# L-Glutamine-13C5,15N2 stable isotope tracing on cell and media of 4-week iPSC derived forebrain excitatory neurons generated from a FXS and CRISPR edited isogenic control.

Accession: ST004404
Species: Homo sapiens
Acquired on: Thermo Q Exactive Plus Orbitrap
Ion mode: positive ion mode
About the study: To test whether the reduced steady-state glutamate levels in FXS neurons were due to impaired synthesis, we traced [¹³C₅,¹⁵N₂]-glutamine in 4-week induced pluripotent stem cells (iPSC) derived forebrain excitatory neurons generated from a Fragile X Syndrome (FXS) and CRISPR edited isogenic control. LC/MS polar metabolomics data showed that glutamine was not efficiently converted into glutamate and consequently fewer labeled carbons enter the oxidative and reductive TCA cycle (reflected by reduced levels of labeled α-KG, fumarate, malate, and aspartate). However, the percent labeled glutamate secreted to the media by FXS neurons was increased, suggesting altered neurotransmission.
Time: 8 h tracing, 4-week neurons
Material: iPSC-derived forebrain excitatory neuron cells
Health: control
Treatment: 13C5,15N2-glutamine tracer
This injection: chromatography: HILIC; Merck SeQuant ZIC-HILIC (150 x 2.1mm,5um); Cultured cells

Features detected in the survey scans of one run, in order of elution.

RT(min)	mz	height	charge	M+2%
5.52	70.065	5.3e5	-	-
5.52	74.060	5.2e5	-	-
5.52	105.933	4.6e5	-	-
5.57	240.914	6.8e5	-	-
5.57	81.976	6.7e5	-	-
5.59	312.195	7.4e5	-	-
5.59	106.087	4.1e5	-	-
5.64	132.121	7.2e5	-	-
5.66	239.056	6.3e5	-	-
5.71	286.159	6.9e5	-	-
5.71	301.150	5.1e5	-	-
5.73	166.086	5.7e5	-	-
5.73	125.071	4.6e5	-	-
5.75	159.092	5.6e5	-	-
5.75	151.055	5.4e5	-	-
5.75	461.218	2.2e5	-	-
5.78	234.134	6.6e5	-	-
5.78	118.065	5.6e5	-	-
5.78	132.081	5.1e5	-	-
5.78	87.027	4.5e5	-	-
5.78	138.049	4.2e5	-	-
5.78	148.116	2.9e5	-	-
5.78	281.136	2.7e5	-	-
5.78	200.128	1.8e5	-	-
5.78	166.053	1.5e5	-	-
5.80	515.161	7.8e5	1	-
5.80	146.060	7.1e5	-	-
5.80	369.217	3.5e5	-	-
5.80	753.254	3.2e5	-	-
5.80	330.060	1.7e5	-	-
5.80	226.107	1.4e5	-	-
5.80	198.112	1.4e5	-	-
5.82	125.082	2.8e5	-	-
5.82	164.092	2.8e5	-	-
5.82	228.232	1.6e5	-	-
5.85	294.155	6.8e5	-	-
5.85	327.206	5.2e5	1	-
5.85	168.066	2.4e5	-	-
5.85	312.122	1.5e5	-	-
5.85	338.211	9.1e4	-	-
5.85	155.093	7.2e4	-	-
5.87	759.268	4.9e5	1	-
5.87	158.096	3.3e5	-	-
5.87	710.275	2.9e5	1	-
5.87	196.098	2.2e5	-	-
5.87	720.296	2.0e5	1	-
5.87	368.425	1.2e5	-	-
5.87	255.101	8.4e4	-	-
5.87	195.113	6.6e4	-	-
5.90	302.114	6.4e5	-	-
5.90	121.040	2.1e5	-	-
5.90	543.151	1.3e5	-	-
5.90	162.113	1.0e5	-	-
5.90	302.103	8.7e4	-	-
5.90	163.133	8.3e4	-	-
5.90	627.231	6.6e4	-	-
5.92	540.220	7.3e5	1	-
5.92	521.170	3.0e5	-	-
5.92	134.118	2.2e5	-	-
5.92	105.045	1.6e5	-	-
5.92	360.180	9.1e4	-	-
5.92	93.045	8.0e4	-	-
5.94	125.071	7.0e5	-	-
5.94	376.060	1.3e5	-	-
5.94	318.079	6.3e4	-	-
5.97	472.176	3.6e5	-	-
5.97	298.154	2.3e5	-	-
5.97	162.076	1.3e5	-	-
5.97	389.132	1.2e5	-	-
5.97	318.095	1.2e5	-	-
5.97	153.066	8.5e4	-	-
5.97	249.061	7.8e4	-	-
5.97	156.102	7.2e4	-	-
5.97	511.150	6.7e4	-	-
5.97	199.087	6.3e4	-	-
5.99	184.072	5.0e5	-	-
5.99	112.051	3.2e5	-	-
5.99	482.196	2.7e5	-	-
5.99	273.051	1.9e5	-	-
5.99	299.044	1.8e5	-	-
5.99	160.097	1.7e5	-	-
5.99	129.066	1.7e5	-	-
5.99	135.092	1.4e5	-	-
5.99	208.118	1.2e5	-	-
5.99	179.118	1.1e5	-	-
5.99	309.166	7.2e4	-	-
5.99	169.076	7.0e4	-	-
5.99	172.170	5.8e4	-	-
5.99	91.095	5.8e4	-	-
6.02	301.093	8.4e5	1	-
6.02	283.070	7.8e5	-	-
6.02	237.087	1.6e5	-	-
6.02	330.118	1.4e5	-	-
6.02	372.319	1.4e5	-	-
6.02	124.041	1.1e5	-	-
6.02	183.092	1.0e5	-	-
6.02	141.051	5.1e4	-	-
6.04	324.104	1.1e5	-	-
6.04	494.157	1.0e5	-	-
6.04	266.074	9.5e4	-	-
6.04	220.133	8.5e4	-	-
6.04	513.209	8.2e4	-	-
6.04	161.096	7.9e4	-	-
6.04	215.094	6.4e4	-	-
6.04	178.086	4.9e4	-	-
6.09	169.097	3.4e5	-	-
6.09	226.071	7.9e4	-	-
6.09	100.040	7.1e4	-	-
6.09	156.991	6.7e4	-	-
6.11	145.097	6.6e5	-	-
6.11	186.113	2.4e5	-	-
6.11	323.062	1.3e5	-	-
6.11	181.097	7.5e4	-	-
6.11	136.112	4.1e4	-	-
6.14	124.041	1.1e5	-	-
6.14	228.196	8.9e4	-	-
6.14	180.045	8.3e4	-	-
6.14	252.048	6.7e4	-	-
6.14	120.973	5.6e4	-	-
6.14	389.034	5.4e4	-	-
6.16	339.264	8.9e4	-	-
6.16	216.049	7.8e4	-	-
6.16	154.990	7.5e4	-	-
6.16	122.007	7.2e4	-	-
6.16	194.067	6.9e4	-	-
6.16	236.149	5.8e4	-	-
6.16	101.060	5.4e4	-	-
6.16	166.046	4.0e4	-	-
6.18	128.954	7.5e5	-	-
6.18	152.057	3.6e5	-	-
6.18	144.928	1.9e5	-	-
6.18	227.086	1.9e5	-	-
6.18	121.076	1.4e5	-	-
6.18	405.199	5.8e4	-	-
6.18	212.105	5.2e4	-	-
6.18	259.190	4.1e4	-	-
6.21	185.165	1.6e5	-	-
6.21	282.120	1.3e5	-	-
6.21	153.054	1.2e5	-	-
6.21	175.087	6.7e4	-	-
6.21	141.077	5.6e4	-	-
6.21	182.118	5.6e4	-	-
6.21	302.196	4.9e4	-	-
6.21	94.046	4.8e4	-	-
6.23	455.185	7.4e4	-	-
6.23	130.098	4.8e4	-	-
6.23	207.124	4.4e4	-	-
6.26	202.043	1.9e5	-	-
6.26	221.075	1.7e5	-	-
6.26	174.039	1.7e5	-	-
6.26	202.074	1.6e5	-	-
6.26	278.101	1.1e5	-	-
6.26	234.185	6.4e4	-	-
6.28	81.045	5.3e5	-	-
6.28	256.119	3.3e5	-	-
6.28	220.098	2.3e5	-	-
6.28	97.085	8.2e4	-	-
6.28	268.177	6.7e4	-	-
6.28	167.154	6.4e4	-	-
6.28	189.114	6.0e4	-	-
6.30	288.105	4.3e5	-	-
6.30	119.083	4.2e5	-	-
6.30	289.102	2.0e5	-	-
6.30	356.185	1.3e5	-	-
6.30	266.123	1.1e5	-	-
6.30	252.164	8.2e4	-	-
6.30	246.134	8.1e4	-	-
6.30	120.056	8.0e4	-	-
6.30	220.085	7.7e4	-	-
6.30	190.050	7.3e4	-	-
6.30	197.129	6.2e4	-	-
6.30	286.090	5.3e4	-	-
6.30	132.066	5.3e4	-	-
6.30	200.128	5.2e4	-	-
6.30	155.107	5.0e4	-	-
6.33	232.118	6.3e5	-	-
6.33	190.107	3.2e5	-	-
6.33	221.092	3.1e5	-	-
6.33	194.085	3.1e5	-	-
6.33	301.111	2.6e5	-	-
6.33	189.123	2.6e5	-	-
6.33	396.195	1.5e5	-	-
6.33	178.108	1.4e5	-	-
6.33	418.177	1.3e5	-	-
6.33	112.040	1.0e5	-	-
6.33	373.138	9.9e4	-	-
6.33	212.106	9.1e4	-	-
6.33	184.108	8.5e4	-	-
6.33	188.128	8.5e4	-	-
6.33	204.064	7.9e4	-	-
6.33	267.120	7.4e4	-	-
6.33	98.080	7.2e4	-	-
6.33	124.076	6.9e4	-	-
6.33	168.102	5.6e4	-	-
6.33	95.086	5.2e4	-	-
6.35	113.071	6.7e5	-	-
6.35	130.086	6.5e5	1	-
6.35	107.061	5.3e5	-	-
6.35	109.076	4.5e5	-	-
6.35	298.161	4.2e5	1	-
